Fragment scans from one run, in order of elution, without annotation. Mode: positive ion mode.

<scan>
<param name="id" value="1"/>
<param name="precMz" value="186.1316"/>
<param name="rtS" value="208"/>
<mass_to_charge>84.9606 93.0359 107.0506 145.1048 145.9300 163.1138 164.1173 174.0827 181.1266 186.1327</mass_to_charge>
<rel>8 16 14 18 7 100 22 7 81 58</rel>
</scan>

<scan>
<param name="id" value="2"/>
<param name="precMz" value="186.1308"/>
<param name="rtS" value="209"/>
<mass_to_charge>75.0294 79.0214 107.0515 127.0941 143.0154 145.1012 163.1145 164.1165 181.1274 186.1317</mass_to_charge>
<rel>9 15 9 16 10 10 100 18 52 16</rel>
</scan>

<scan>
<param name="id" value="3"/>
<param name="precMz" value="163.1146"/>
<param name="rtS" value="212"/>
<mass_to_charge>105.0264 107.0175 117.0549 137.0567 137.9728 140.0593 145.0591 149.0666 158.0755 160.0724</mass_to_charge>
<rel>42 52 42 100 43 46 77 42 45 55</rel>
</scan>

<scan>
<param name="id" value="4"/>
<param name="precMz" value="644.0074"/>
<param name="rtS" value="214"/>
<mass_to_charge>230.0863 232.0349 387.1979 394.3629 403.0261 602.0068 622.0417 641.3501 642.3553 644.0095</mass_to_charge>
<rel>12 11 10 11 10 15 15 18 15 100</rel>
</scan>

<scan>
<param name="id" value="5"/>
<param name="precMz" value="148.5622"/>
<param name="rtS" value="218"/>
<mass_to_charge>81.0554 98.0195 99.0012 100.0318 105.0339 106.9057 121.0299 124.0182 127.0209 138.0214</mass_to_charge>
<rel>43 91 49 45 100 23 46 42 38 36</rel>
</scan>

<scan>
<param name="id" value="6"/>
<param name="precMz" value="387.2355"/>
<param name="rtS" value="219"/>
<mass_to_charge>166.0447 200.0090 223.0530 290.8572 295.0516 328.2169 361.1269 371.0292 385.2365 387.2359</mass_to_charge>
<rel>3 3 3 3 4 3 3 5 5 100</rel>
</scan>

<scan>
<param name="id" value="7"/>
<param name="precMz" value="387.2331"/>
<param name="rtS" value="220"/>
<mass_to_charge>146.9921 153.9944 163.1167 348.7918 355.2014 368.2654 380.9899 385.2174 385.3091 387.2367</mass_to_charge>
<rel>4 4 4 4 4 5 5 9 4 100</rel>
</scan>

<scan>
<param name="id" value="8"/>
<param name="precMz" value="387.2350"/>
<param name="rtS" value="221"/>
<mass_to_charge>145.0133 177.1388 181.1299 199.1251 253.0457 261.1295 297.6914 333.9938 385.2475 387.2339</mass_to_charge>
<rel>5 4 4 4 6 4 5 6 8 100</rel>
</scan>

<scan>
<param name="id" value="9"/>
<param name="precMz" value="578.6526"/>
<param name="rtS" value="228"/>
<mass_to_charge>130.0416 202.9517 261.0575 298.3409 313.9776 319.1334 372.1964 389.4358 518.8594 578.6580</mass_to_charge>
<rel>12 7 7 9 10 7 7 9 8 100</rel>
</scan>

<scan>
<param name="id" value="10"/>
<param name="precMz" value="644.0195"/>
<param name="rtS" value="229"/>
<mass_to_charge>95.0880 237.1213 245.1223 330.0486 351.1051 569.7316 599.0135 626.3212 641.0079 641.5042</mass_to_charge>
<rel>80 96 93 73 80 73 100 73 82 89</rel>
</scan>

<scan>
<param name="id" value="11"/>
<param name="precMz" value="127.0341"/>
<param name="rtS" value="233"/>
<mass_to_charge>82.0685 84.9601 102.9725 109.0290 122.9837</mass_to_charge>
<rel>10 100 24 10 8</rel>
</scan>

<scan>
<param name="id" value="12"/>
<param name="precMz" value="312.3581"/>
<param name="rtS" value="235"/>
<mass_to_charge>80.9480 95.0486 141.0499 147.1039 149.0588 193.1297 206.9791 232.0339 263.0854 294.1319</mass_to_charge>
<rel>33 30 32 32 100 33 29 37 25 28</rel>
</scan>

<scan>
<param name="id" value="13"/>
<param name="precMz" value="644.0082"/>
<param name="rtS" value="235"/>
<mass_to_charge>301.1727 402.0933 484.9025 532.1285 544.2982 622.0466 627.4744 638.0403 641.0077 644.0103</mass_to_charge>
<rel>6 6 6 5 6 5 6 10 14 100</rel>
</scan>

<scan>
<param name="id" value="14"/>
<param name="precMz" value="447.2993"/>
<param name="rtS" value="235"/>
<mass_to_charge>137.0968 142.9446 164.0460 167.9342 200.0972 256.0197 269.1131 425.0168 425.9751 445.2318</mass_to_charge>
<rel>84 100 78 76 89 78 76 78 84 89</rel>
</scan>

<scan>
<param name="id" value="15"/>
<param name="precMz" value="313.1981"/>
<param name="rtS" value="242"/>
<mass_to_charge>149.0592 159.0419 195.1732 206.0457 271.1482 271.2588 279.9369 285.0483 306.9505 313.1974</mass_to_charge>
<rel>32 3 3 4 5 3 3 3 3 100</rel>
</scan>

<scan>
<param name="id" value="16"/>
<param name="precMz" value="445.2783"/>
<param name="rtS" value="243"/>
<mass_to_charge>115.0762 147.1158 172.0926 175.1440 215.1555 292.1797 381.9785 424.0468 439.0859 445.2771</mass_to_charge>
<rel>6 6 8 6 6 5 6 6 7 100</rel>
</scan>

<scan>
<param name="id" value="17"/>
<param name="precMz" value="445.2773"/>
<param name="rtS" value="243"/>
<mass_to_charge>140.0167 148.8783 165.9897 207.0573 243.1318 249.0689 261.0589 352.9548 443.3278 445.2759</mass_to_charge>
<rel>6 9 6 7 7 7 6 6 7 100</rel>
</scan>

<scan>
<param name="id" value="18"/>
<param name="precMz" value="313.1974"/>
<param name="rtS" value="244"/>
<mass_to_charge>95.0794 105.0342 111.0453 149.0591 251.2039 259.2065 296.1605 298.1006 311.1839 313.1969</mass_to_charge>
<rel>4 4 4 27 4 4 7 4 4 100</rel>
</scan>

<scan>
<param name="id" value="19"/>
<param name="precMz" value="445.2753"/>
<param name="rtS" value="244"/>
<mass_to_charge>143.0442 154.0248 171.1121 214.1036 223.0297 259.1530 311.9512 356.9709 443.1038 445.2721</mass_to_charge>
<rel>6 5 6 8 5 6 7 7 5 100</rel>
</scan>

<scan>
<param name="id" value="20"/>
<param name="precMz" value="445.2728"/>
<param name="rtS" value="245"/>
<mass_to_charge>121.0875 128.8883 136.0801 330.7519 362.0978 396.9767 397.1752 398.7412 428.1002 445.2790</mass_to_charge>
<rel>8 10 9 11 9 9 9 9 10 100</rel>
</scan>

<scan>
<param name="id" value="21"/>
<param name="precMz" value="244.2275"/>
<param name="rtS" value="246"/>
<mass_to_charge>106.0855 135.1159 183.1316 219.1716 225.0463 226.2113 227.2166 228.2322 232.0719 244.2310</mass_to_charge>
<rel>37 31 36 37 36 100 36 67 33 84</rel>
</scan>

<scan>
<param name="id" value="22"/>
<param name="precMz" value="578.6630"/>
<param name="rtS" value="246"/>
<mass_to_charge>285.0973 298.3448 370.0788 451.0403 465.9416 538.0198 540.3873 564.2844 575.3353 578.6618</mass_to_charge>
<rel>8 7 7 8 8 10 7 7 10 100</rel>
</scan>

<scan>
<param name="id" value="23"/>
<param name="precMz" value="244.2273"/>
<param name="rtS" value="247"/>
<mass_to_charge>95.0164 123.0662 177.0232 182.0924 186.0271 226.2169 227.2325 230.0448 232.9436 244.2246</mass_to_charge>
<rel>15 15 15 19 19 67 22 23 17 100</rel>
</scan>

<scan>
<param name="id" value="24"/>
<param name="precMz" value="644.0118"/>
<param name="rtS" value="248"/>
<mass_to_charge>203.0036 225.1031 413.2401 534.0917 567.8561 578.0159 605.6068 623.7675 640.9984 644.0134</mass_to_charge>
<rel>6 7 8 7 8 11 7 7 14 100</rel>
</scan>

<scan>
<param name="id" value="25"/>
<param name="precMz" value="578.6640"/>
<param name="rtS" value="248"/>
<mass_to_charge>192.0540 271.1013 347.1182 460.4726 494.9331 496.5361 514.0135 527.5535 563.2695 578.6628</mass_to_charge>
<rel>6 7 7 7 7 6 7 9 7 100</rel>
</scan>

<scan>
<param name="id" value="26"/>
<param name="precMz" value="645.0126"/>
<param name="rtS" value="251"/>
<mass_to_charge>148.0605 176.0441 178.0126 191.0713 209.0451 210.0968 247.2060 364.9022 536.0908 645.0133</mass_to_charge>
<rel>32 33 36 33 34 33 43 34 36 100</rel>
</scan>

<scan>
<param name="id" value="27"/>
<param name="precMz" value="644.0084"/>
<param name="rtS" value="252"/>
<mass_to_charge>269.0397 290.1640 369.7198 438.3751 476.1398 552.8269 560.4767 581.9924 639.0175 644.0116</mass_to_charge>
<rel>8 10 13 9 9 10 9 10 10 100</rel>
</scan>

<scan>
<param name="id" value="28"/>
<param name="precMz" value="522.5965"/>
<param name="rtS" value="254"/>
<mass_to_charge>111.1207 157.0198 251.0807 270.3124 271.1934 318.1006 329.1247 365.1296 503.3242 522.5933</mass_to_charge>
<rel>5 5 5 7 5 5 7 5 6 100</rel>
</scan>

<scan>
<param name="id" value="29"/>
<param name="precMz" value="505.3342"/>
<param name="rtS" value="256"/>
<mass_to_charge>86.0948 138.0289 229.9142 337.1119 420.1491 456.0432 479.9742 484.9991 503.2393 505.3370</mass_to_charge>
<rel>7 9 7 7 7 7 7 10 7 100</rel>
</scan>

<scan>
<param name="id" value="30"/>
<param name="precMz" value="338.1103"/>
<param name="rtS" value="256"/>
<mass_to_charge>163.1228 217.0256 228.9912 251.1272 261.0804 297.0161 300.9413 310.9252 311.1863 338.1061</mass_to_charge>
<rel>17 12 15 12 17 13 13 12 13 100</rel>
</scan>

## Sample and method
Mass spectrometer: impact
Study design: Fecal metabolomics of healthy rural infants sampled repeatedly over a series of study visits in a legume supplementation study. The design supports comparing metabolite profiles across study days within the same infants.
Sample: method: C18 reverse phase, ESI positive, Maxis Impact HD; run type: blank
Dataset: Malawi Legume Study
Repository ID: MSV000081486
